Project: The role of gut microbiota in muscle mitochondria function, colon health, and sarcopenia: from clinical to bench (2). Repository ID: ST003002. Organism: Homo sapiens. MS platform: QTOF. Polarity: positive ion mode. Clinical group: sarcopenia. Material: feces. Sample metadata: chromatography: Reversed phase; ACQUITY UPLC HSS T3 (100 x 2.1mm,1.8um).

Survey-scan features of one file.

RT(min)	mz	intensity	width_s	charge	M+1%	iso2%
3.24	432.280	3.4e4	2	1	12	2
3.24	437.235	1.4e4	2	1	15	-
3.24	453.208	1.6e3	2	-	-	-
3.24	183.099	1.4e3	13	-	-	-
3.24	415.253	1.4e3	2	-	-	-
3.25	269.174	4.3e3	3	1	20	-
3.25	227.127	1.2e3	22	-	-	-
3.27	209.117	1.5e3	21	-	-	-
3.27	211.133	1.2e3	14	-	-	-
3.27	165.090	1.0e3	22	-	-	-
3.27	274.144	1.0e3	4	-	-	-
3.28	160.076	1.4e3	2	-	-	-
3.30	293.099	1.3e3	3	-	-	-
3.31	235.182	1.0e6	5	1	13	1
3.31	86.097	4.8e4	5	1	4	-
3.32	257.163	5.2e3	4	1	13	-
3.39	476.306	2.2e4	2	1	12	-
3.39	481.261	8.4e3	2	1	18	-
3.39	497.235	1.2e3	2	-	-	-
3.46	165.090	1.1e3	22	-	-	-
3.51	520.332	1.3e4	3	1	18	-
3.51	525.287	4.8e3	2	1	16	-
3.52	214.048	7.3e3	3	-	-	-
3.52	267.120	7.0e3	2	1	12	-
3.52	230.012	2.9e3	3	-	-	-
3.52	174.055	2.2e3	3	-	-	-
3.52	227.128	2.1e3	5	-	-	-
3.52	209.117	2.0e3	5	-	-	-
3.52	121.101	1.8e3	3	-	-	-
3.52	128.050	1.6e3	3	-	-	-
3.52	191.107	1.2e3	3	-	-	-
3.52	281.136	1.0e3	51	-	-	-
3.53	146.060	1.8e4	3	1	9	-
3.53	192.065	7.9e3	3	1	10	-
3.58	183.138	1.1e3	4	-	-	-
3.59	269.174	1.3e3	2	-	-	-
3.61	241.105	1.0e3	12	-	-	-
3.63	564.358	6.5e3	2	1	20	-
3.63	569.313	2.6e3	2	1	23	-
3.64	360.228	1.6e3	3	1	22	-
3.64	323.110	1.0e3	2	-	-	-
3.65	209.081	1.3e3	3	-	-	-
3.67	170.118	1.1e3	3	-	-	-
3.67	279.120	1.1e3	29	-	-	-
3.70	211.133	2.3e3	3	-	-	-
3.70	225.111	1.5e3	26	-	-	-
3.70	265.105	1.3e3	4	-	-	-
3.73	608.384	3.7e3	3	1	23	-
3.73	256.964	1.9e3	59	-	-	-
3.73	613.339	1.4e3	3	-	-	-
3.73	87.044	1.0e3	21	-	-	-
3.78	237.110	1.2e3	31	-	-	-
3.80	167.106	1.6e3	38	-	-	-
3.80	249.110	1.0e3	4	-	-	-
3.82	652.409	2.0e3	2	1	31	-
3.82	148.076	1.5e3	2	-	-	-
3.83	208.097	1.0e3	3	-	-	-
3.88	269.142	1.5e3	2	-	-	-
3.88	241.144	1.1e3	33	-	-	-
3.89	221.116	1.1e3	33	-	-	-
3.90	235.107	2.7e3	3	-	-	-
3.90	257.090	1.6e3	3	-	-	-
3.90	239.126	1.3e3	35	-	-	-
3.91	696.435	1.2e3	3	-	-	-
3.93	404.170	1.8e4	4	1	16	2
3.93	223.132	1.8e3	20	-	-	-
3.93	197.117	1.1e3	43	-	-	-
3.94	183.101	1.5e3	22	-	-	-
3.96	181.123	1.5e3	39	-	-	-
4.00	202.050	1.3e3	3	-	-	-
4.02	302.138	1.5e3	3	-	-	-
4.03	273.167	1.0e3	6	-	-	-
4.05	378.154	1.4e3	3	-	-	-
4.05	383.110	2.1e3	3	1	22	-
4.07	130.065	4.5e3	4	1	12	-
4.07	222.076	1.7e3	3	-	-	-
4.07	176.070	9.6e2	4	-	-	-
4.08	146.060	3.6e4	3	1	9	-
4.08	349.118	1.0e3	3	-	-	-
4.08	244.028	9.8e2	4	-	-	-
4.10	359.157	1.4e3	5	-	-	-
4.12	243.091	3.7e3	3	1	10	-
4.13	295.152	1.0e3	30	-	-	-
4.14	337.173	1.1e3	5	-	-	-
4.15	404.170	5.2e3	4	1	20	-
4.21	465.321	2.9e3	3	1	29	-
4.29	218.212	1.9e4	3	1	10	-
4.33	277.107	1.3e3	3	-	-	-
4.33	317.099	1.0e3	2	-	-	-
4.34	185.115	1.1e5	7	1	5	1
4.34	163.133	2.0e4	8	1	9	-
4.34	89.060	5.5e3	9	-	-	-
4.36	261.101	4.2e3	7	1	11	-
4.37	107.070	6.4e3	9	-	-	-
4.41	262.238	4.1e3	3	1	14	-
4.42	281.005	1.0e4	3	1	11	7
4.44	361.092	1.5e3	3	-	-	-
4.48	275.109	2.3e3	3	1	19	-
4.48	163.093	1.4e3	4	-	-	-
4.49	237.154	1.7e5	4	1	9	1
4.49	178.117	4.4e4	4	1	7	-
4.49	259.136	2.3e4	3	1	10	-
4.49	473.300	2.2e4	2	1	22	3
4.49	177.110	2.0e4	4	-	-	-
4.49	236.147	5.1e3	4	-	-	-
4.49	220.127	2.6e3	4	-	-	-
4.49	162.087	1.1e3	4	-	-	-
4.49	472.292	1.1e3	3	-	-	-
4.49	495.281	1.0e3	3	-	-	-
4.49	176.102	2.9e3	4	-	-	-
4.49	282.138	1.3e3	4	-	-	-
4.50	304.120	1.4e3	4	-	-	-
4.51	265.141	3.3e3	3	1	9	-
4.51	225.148	3.1e3	3	1	13	-
4.60	237.185	1.2e3	3	-	-	-
4.60	181.024	9.9e2	3	-	-	-
4.61	319.165	3.0e3	3	1	18	-
4.61	341.147	1.6e3	3	-	-	-
4.61	151.096	1.4e3	4	-	-	-
4.62	229.141	1.4e4	4	1	10	-
4.62	207.159	1.1e4	4	1	8	-
4.62	303.170	1.3e3	3	-	-	-
4.65	623.342	2.6e3	4	1	33	-
4.69	183.078	1.7e3	3	-	-	-
4.69	205.060	1.3e3	3	-	-	-
4.70	593.334	3.4e5	5	1	32	-
4.71	613.298	3.2e3	5	1	29	-
4.71	631.281	1.2e3	5	1	34	-
4.72	615.313	4.1e3	5	1	32	19
4.73	591.319	2.6e5	6	1	29	-
4.74	595.348	7.5e4	5	1	22	3
4.77	621.327	1.8e3	8	1	33	-
4.81	623.342	1.8e3	5	-	-	-
4.83	448.223	1.2e3	4	1	35	-
4.89	335.196	1.7e3	3	1	29	-
4.93	623.342	4.7e3	4	1	30	-
4.93	210.112	1.9e3	5	-	-	-
4.93	333.181	1.1e4	3	1	15	-
4.93	387.189	4.3e3	3	1	19	-
4.93	355.163	1.3e3	3	-	-	-
4.93	209.105	1.0e3	3	-	-	-
4.95	255.066	3.2e3	3	1	16	-
4.96	625.356	1.3e3	4	1	28	-
5.06	195.138	9.8e2	47	-	-	-
5.14	307.096	7.5e4	3	1	5	2
5.14	243.134	1.4e4	3	1	6	-
5.14	329.077	5.8e3	3	1	9	-
5.14	306.092	1.8e3	4	-	-	-
5.14	635.164	1.7e3	3	-	-	-
5.14	98.070	1.2e3	4	-	-	-
5.14	114.064	1.0e3	3	-	-	-
5.14	345.051	1.0e3	3	-	-	-
5.15	162.031	1.9e3	3	-	-	-
5.16	259.097	1.3e3	3	-	-	-
5.30	291.123	1.0e3	3	-	-	-
5.32	200.164	1.2e3	12	-	-	-
5.34	246.243	1.4e4	3	1	13	-
5.34	271.025	1.2e3	4	-	-	-
5.35	195.039	3.9e3	4	-	-	-
5.35	189.023	1.9e3	3	-	-	-
5.35	361.072	1.1e3	2	-	-	-
5.36	547.327	1.4e4	3	1	24	-
5.37	549.342	6.1e3	3	1	26	-
5.41	276.159	1.4e3	3	-	-	-
5.42	290.269	3.6e3	3	1	18	-
5.58	278.175	2.2e3	3	1	18	-
5.59	276.159	1.3e3	3	-	-	-
5.59	307.189	9.9e2	51	-	-	-
5.63	128.026	3.4e3	4	-	-	-
5.64	111.000	1.1e3	3	-	-	-
5.64	130.024	1.0e3	4	-	-	-
5.65	457.222	2.2e3	3	1	23	-
5.65	369.224	1.3e3	3	-	-	-
5.65	265.179	1.2e3	51	-	-	-
5.70	379.295	3.7e3	5	1	22	-
5.70	398.341	1.8e3	3	1	28	-
5.74	204.099	1.7e3	3	-	-	-
5.75	205.106	1.2e3	4	-	-	-
5.79	266.173	3.9e3	3	-	-	-
5.80	226.180	4.5e3	3	1	14	-
5.80	244.191	3.0e3	3	1	17	-
5.91	305.172	1.1e3	57	-	-	-
5.91	256.964	1.9e3	51	-	-	-
5.92	323.183	1.0e3	65	-	-	-
5.96	414.337	1.3e4	3	1	22	-
5.96	180.978	1.9e3	51	-	-	-
6.04	397.227	1.0e3	3	1	32	-
6.06	269.106	1.5e3	3	-	-	-
6.06	275.123	1.4e3	3	-	-	-
6.06	751.377	1.1e3	2	-	-	-
6.06	291.089	1.0e3	4	-	-	-
6.06	499.257	9.7e2	2	-	-	-
6.09	295.227	1.0e3	30	-	-	-
6.15	363.190	1.2e3	3	-	-	-
6.20	301.154	1.1e3	3	-	-	-
6.22	227.126	1.7e5	6	1	6	1
6.22	87.044	6.4e4	6	1	3	-
6.22	205.143	2.3e4	6	1	7	-
6.22	333.181	3.7e3	3	1	15	-
6.22	243.099	3.0e3	5	1	9	-
